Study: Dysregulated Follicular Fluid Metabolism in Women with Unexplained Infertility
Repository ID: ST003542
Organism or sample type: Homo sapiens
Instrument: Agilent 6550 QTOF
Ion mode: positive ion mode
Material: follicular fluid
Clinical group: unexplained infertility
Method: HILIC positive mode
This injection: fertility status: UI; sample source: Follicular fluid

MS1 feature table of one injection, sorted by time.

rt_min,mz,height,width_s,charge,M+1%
11.52,636.3339,1.0e3,47,-,-
11.61,304.1476,6.2e3,21,1,27
11.61,326.1295,3.6e3,26,-,-
11.61,325.0471,2.3e3,78,-,-
11.61,304.0797,1.9e3,94,-,-
11.61,460.2144,1.9e3,34,-,-
11.61,185.1363,1.7e3,137,-,-
11.61,440.2200,1.7e3,46,-,-
11.61,229.1153,1.6e3,43,-,-
11.61,101.1058,1.5e3,37,-,-
11.61,199.1522,1.4e3,70,-,-
11.61,752.6836,1.3e3,168,-,-
11.67,124.0379,3.5e3,371,-,-
11.67,105.9523,2.1e3,114,-,-
11.67,495.2865,1.5e3,52,-,-
11.67,156.1101,1.4e3,156,-,-
11.67,239.1456,1.4e3,207,-,-
11.67,493.2754,1.2e3,68,-,-
11.67,493.2463,1.2e3,34,-,-
11.67,234.9054,1.1e3,164,-,-
11.67,339.0315,1.1e3,30,-,-
11.75,325.1810,1.6e3,44,-,-
11.75,267.1316,1.6e3,47,-,-
11.75,347.0282,1.5e3,43,-,-
11.75,260.1081,1.4e3,170,-,-
11.75,120.0466,1.4e3,90,-,-
11.75,463.2361,1.2e3,58,-,-
11.75,507.2893,1.1e3,51,-,-
11.81,131.1162,6.6e3,378,-,-
11.81,480.2777,1.4e3,30,-,-
11.81,452.2200,1.4e3,40,-,-
11.81,384.2263,1.0e3,43,-,-
11.89,349.1568,2.8e3,26,-,-
11.89,335.1779,2.5e3,73,-,-
11.89,258.1414,2.5e3,21,-,-
11.89,339.1910,2.3e3,36,-,-
11.89,450.1728,2.0e3,40,-,-
11.89,333.1753,1.7e3,26,-,-
11.89,610.7444,1.3e3,131,-,-
11.95,474.8203,3.3e3,284,-,-
